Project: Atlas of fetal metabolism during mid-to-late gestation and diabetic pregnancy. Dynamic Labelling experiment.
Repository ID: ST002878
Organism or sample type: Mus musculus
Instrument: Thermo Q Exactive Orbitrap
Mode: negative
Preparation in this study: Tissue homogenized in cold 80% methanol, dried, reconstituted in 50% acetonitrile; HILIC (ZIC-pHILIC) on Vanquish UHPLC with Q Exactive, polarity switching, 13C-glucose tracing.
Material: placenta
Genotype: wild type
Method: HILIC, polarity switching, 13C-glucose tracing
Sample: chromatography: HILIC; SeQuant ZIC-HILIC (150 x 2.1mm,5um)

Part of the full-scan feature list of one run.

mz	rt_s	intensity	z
183.1011	1290	1.0e4	-
137.0704	1290	1.0e4	-
154.9705	1293	1.0e5	-
354.9198	1293	1.2e4	-
103.0021	1293	1.0e4	-
269.2112	1293	1.0e4	-
177.0905	1293	9.5e3	-
136.9898	1296	2.4e4	-
147.0184	1296	8.9e3	-
334.8837	1299	1.2e4	-
388.0278	1299	1.1e4	-
196.0713	1299	1.1e4	-
229.0710	1303	1.2e4	-
117.0193	1306	1.3e4	-
158.0454	1306	1.1e4	-
196.0964	1306	9.1e3	-
355.0963	1309	9.7e3	-
377.8579	1312	1.8e4	-
294.9222	1312	1.6e4	-
156.0550	1312	1.4e4	-
507.9603	1312	1.4e4	-
377.1404	1312	1.3e4	-
469.9756	1316	1.7e4	-
214.9376	1316	1.1e4	-
288.0690	1319	2.4e4	-
208.0964	1319	1.1e4	-
96.9912	1319	9.7e3	-
137.0228	1322	1.0e4	-
94.9946	1326	1.2e4	-
569.9347	1332	1.3e4	-
106.0157	1332	1.0e4	-
240.1420	1335	1.7e4	-
224.9144	1339	1.3e4	-
354.8890	1339	1.1e4	-
171.0396	1339	1.1e4	-
125.0228	1339	1.0e4	-
199.1324	1339	9.8e3	-
294.9103	1342	8.0e4	-
398.8383	1342	1.2e4	-
121.0643	1342	9.3e3	-
234.9558	1345	1.7e4	-
103.0021	1345	1.1e4	-
276.8998	1348	4.8e4	-
416.8513	1348	3.1e4	-
216.9330	1348	2.1e4	-
290.8870	1348	1.3e4	-
206.0669	1348	1.3e4	-
100.0024	1352	5.7e4	-
316.8918	1352	5.5e4	-
460.8405	1352	1.5e4	-
498.7973	1352	1.4e4	-
411.8300	1352	1.3e4	-
139.0609	1352	1.0e4	-
382.8634	1355	4.9e4	-
482.8222	1355	3.4e4	-
342.8709	1355	2.5e4	-
442.8297	1355	1.2e4	-
144.0286	1355	1.2e4	-
448.8348	1358	3.8e4	-
300.9152	1358	3.2e4	-
396.8501	1358	2.4e4	-
343.8687	1358	2.3e4	-
366.8866	1358	1.7e4	-
274.9363	1358	1.3e4	-
106.0475	1358	1.2e4	-
355.8769	1362	3.5e4	-
406.8791	1362	2.8e4	-
488.8265	1362	2.5e4	-
340.9073	1362	2.0e4	-
588.7861	1362	1.4e4	-
372.8913	1365	6.1e4	-
391.8648	1365	2.2e4	-
478.8553	1368	3.1e4	-
456.8321	1368	2.7e4	-
438.8631	1368	2.6e4	-
280.9411	1368	2.2e4	-
127.0385	1368	1.8e4	-
148.0136	1368	1.4e4	-
152.0449	1371	1.4e5	-
100.0024	1371	8.6e4	-
110.0232	1371	8.4e4	-
120.0187	1371	7.4e4	-
93.0079	1371	6.2e4	-
126.0292	1371	5.9e4	-
176.0449	1371	5.5e4	-
85.0028	1371	4.9e4	-
76.9865	1371	4.6e4	-
154.0605	1371	4.6e4	-
384.8739	1371	4.3e4	-
168.0399	1371	4.1e4	-
182.0555	1371	3.9e4	-
124.0387	1371	3.8e4	-
143.0446	1371	3.5e4	-
127.0133	1371	3.2e4	-
640.7768	1371	2.6e4	-
351.8881	1371	2.5e4	-
232.0826	1371	2.4e4	-
165.0765	1371	1.7e4	-
108.0187	1374	1.9e5	-
82.0283	1374	1.8e5	-
119.0234	1374	1.8e5	-
113.0340	1374	1.7e5	-
110.0344	1374	1.7e5	-
665.7756	1374	1.7e5	-
92.0239	1374	1.7e5	-
99.0184	1374	1.7e5	-
96.0075	1374	1.6e5	-
163.0608	1374	1.6e5	-
130.0394	1374	1.5e5	-
150.0656	1374	1.5e5	-
579.8074	1374	1.5e5	-
685.7716	1374	1.5e5	-
145.0504	1374	1.5e5	-
123.0183	1374	1.4e5	-
80.9637	1374	1.4e5	-
164.0449	1374	1.4e5	-
124.0500	1374	1.4e5	-
118.0394	1374	1.4e5	-
150.0292	1374	1.3e5	-
175.0609	1374	1.3e5	-
97.0392	1374	1.3e5	-
114.0181	1374	1.3e5	-
138.0292	1374	1.3e5	-
123.0547	1374	1.2e5	-
146.0343	1374	1.1e5	-
166.0603	1374	1.1e5	-
139.0496	1374	1.1e5	-
127.0497	1374	1.1e5	-
121.0503	1374	1.0e5	-
72.0076	1374	1.0e5	-
81.0443	1374	9.9e4	-
162.0656	1374	9.8e4	-
140.0449	1374	9.8e4	-
133.0391	1374	9.7e4	-
131.0348	1374	9.5e4	-
187.0609	1374	9.5e4	-
160.0499	1374	9.3e4	-
149.0452	1374	9.1e4	-
173.0453	1374	8.6e4	-
75.0072	1374	8.5e4	-
178.0606	1374	8.4e4	-
141.0289	1374	8.1e4	-
161.0453	1374	8.0e4	-
191.0559	1374	7.9e4	-
112.0388	1374	7.8e4	-
133.0503	1374	7.7e4	-
189.0766	1374	7.5e4	-
149.0340	1374	7.1e4	-
179.0558	1374	7.1e4	-
135.0184	1374	6.9e4	-
116.0238	1374	6.8e4	-
159.0661	1374	6.7e4	-
151.0497	1374	6.3e4	-
111.0548	1374	6.1e4	-
135.0547	1374	6.0e4	-
155.0445	1374	5.9e4	-
193.0716	1374	5.8e4	-
138.0656	1374	5.7e4	-
205.0716	1374	5.7e4	-
115.0497	1374	5.7e4	-
94.0283	1374	5.6e4	-
135.0296	1374	5.6e4	-
100.0388	1374	5.5e4	-
153.0289	1374	5.3e4	-
147.0660	1374	5.3e4	-
202.0719	1374	5.0e4	-
162.0293	1374	5.0e4	-
144.0551	1374	4.8e4	-
98.0344	1374	4.6e4	-
177.0402	1374	4.6e4	-
203.0559	1374	4.6e4	-
177.0766	1374	4.5e4	-
101.0341	1374	4.1e4	-
180.0399	1374	4.1e4	-
201.0765	1374	4.0e4	-
158.0343	1374	3.9e4	-
174.0657	1374	3.9e4	-
146.0707	1374	3.8e4	-
84.0076	1374	3.8e4	-
214.0721	1374	3.8e4	-
132.0187	1374	3.7e4	-
147.0296	1374	3.7e4	-
216.0876	1374	3.5e4	-
126.0180	1374	3.4e4	-
190.0719	1374	3.3e4	-
141.0653	1374	3.3e4	-
137.0451	1374	3.2e4	-
142.0394	1374	3.1e4	-
167.0446	1374	3.0e4	-
217.0716	1374	2.8e4	-
188.0562	1374	2.7e4	-
72.9916	1374	2.7e4	-
159.0296	1374	2.7e4	-
190.0606	1374	2.7e4	-
172.0612	1374	2.7e4	-
140.0337	1374	2.6e4	-
198.0769	1374	2.5e4	-
185.0452	1374	2.5e4	-
164.0812	1374	2.4e4	-
331.8921	1374	2.4e4	-
